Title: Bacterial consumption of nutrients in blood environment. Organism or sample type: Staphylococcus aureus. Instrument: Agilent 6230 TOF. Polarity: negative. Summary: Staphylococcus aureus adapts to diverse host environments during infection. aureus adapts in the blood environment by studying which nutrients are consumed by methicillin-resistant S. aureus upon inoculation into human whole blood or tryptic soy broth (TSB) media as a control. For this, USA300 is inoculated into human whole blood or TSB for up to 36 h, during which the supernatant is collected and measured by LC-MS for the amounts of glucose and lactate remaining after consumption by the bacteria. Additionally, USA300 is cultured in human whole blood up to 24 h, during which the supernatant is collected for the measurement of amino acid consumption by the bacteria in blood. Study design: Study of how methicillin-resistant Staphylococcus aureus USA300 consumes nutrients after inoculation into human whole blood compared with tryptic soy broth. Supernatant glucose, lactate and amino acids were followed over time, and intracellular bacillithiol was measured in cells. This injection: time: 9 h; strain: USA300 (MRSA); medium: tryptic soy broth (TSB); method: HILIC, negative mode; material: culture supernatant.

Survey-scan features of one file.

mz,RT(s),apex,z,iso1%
445.186,582,3.8e4,1,25
571.197,582,3.7e4,1,28
810.435,582,2.2e4,1,52
787.313,582,2.1e4,1,38
116.927,582,1.3e4,-,-
420.172,582,1.2e4,1,29
809.295,582,9.1e3,1,50
629.155,582,8.8e3,1,40
831.276,582,8.3e3,1,51
587.171,582,6.3e3,-,-
323.081,582,5.7e3,-,-
325.087,583,7.0e3,-,-
600.296,584,8.1e3,1,41
1037.973,584,6.3e3,-,-
912.424,584,5.4e3,1,52
475.192,585,2.4e4,-,-
253.093,585,2.0e4,1,15
343.160,585,8.6e3,-,-
499.174,585,7.2e3,-,-
447.001,585,5.9e3,-,-
881.472,586,1.3e4,1,52
207.087,586,1.2e4,-,-
555.131,586,7.4e3,-,-
461.195,586,6.3e3,-,-
1137.552,587,6.6e3,-,-
333.029,588,2.0e4,1,31
292.067,588,1.2e4,-,-
1021.603,588,6.9e3,-,-
1099.578,588,5.6e3,1,66
495.280,589,8.3e3,-,-
281.111,589,6.4e3,-,-
1135.553,590,1.2e4,1,69
350.100,590,9.9e3,-,-
476.196,590,7.0e3,-,-
1145.581,590,6.7e3,-,-
311.024,590,5.5e3,-,-
509.041,591,7.0e3,-,-
297.098,592,2.1e4,-,-
755.356,592,1.1e4,1,44
363.143,592,9.2e3,1,28
474.204,592,8.2e3,-,-
555.259,593,6.5e3,-,-
158.990,594,1.4e4,-,-
323.133,595,1.4e4,-,-
238.985,595,9.3e3,-,-
548.195,596,2.5e4,1,26
250.965,596,5.3e3,-,-
570.178,597,9.2e3,1,30
111.866,597,6.7e3,-,-
614.224,597,6.5e3,-,-
318.117,597,5.7e3,-,-
372.110,597,5.6e3,-,-
273.075,598,3.8e4,1,19
300.092,598,1.1e4,-,-
283.103,598,8.2e3,-,-
499.180,598,5.7e3,-,-
452.250,599,1.7e4,1,25
329.145,599,1.3e4,-,-
385.134,599,8.8e3,-,-
306.081,599,8.1e3,-,-
482.189,599,7.8e3,1,37
360.107,599,5.6e3,-,-
668.304,600,6.8e3,1,43
550.180,600,5.9e3,-,-
438.233,600,5.6e3,-,-
430.192,600,5.3e3,-,-
352.099,601,1.4e4,-,-
365.129,602,9.8e3,-,-
327.051,602,5.3e3,-,-
389.117,603,3.8e4,-,-
321.128,603,8.0e3,-,-
1037.996,603,6.4e3,-,-
112.039,604,4.7e4,-,-
136.861,604,4.2e4,-,-
136.976,604,8.1e3,-,-
224.999,604,5.8e3,-,-
311.100,605,3.4e4,1,15
573.317,605,1.3e4,-,-
390.125,606,7.4e3,-,-
589.312,606,6.9e3,-,-
177.065,606,6.1e3,-,-
133.923,607,1.1e4,-,-
650.515,607,1.1e4,-,-
65.999,607,8.5e3,-,-
193.074,607,7.4e3,-,-
231.046,607,7.1e3,-,-
513.223,607,6.5e3,-,-
836.429,608,3.5e4,1,52
129.975,608,1.4e4,-,-
431.172,608,1.0e4,1,45
499.171,608,5.9e3,-,-
137.004,608,5.9e3,-,-
307.066,609,4.5e4,1,18
229.046,609,2.1e4,-,-
894.388,609,9.2e3,1,58
904.416,609,8.3e3,1,48
764.284,609,5.3e3,1,52
447.210,610,1.5e4,1,30
252.097,610,1.3e4,-,-
935.519,610,1.3e4,1,57
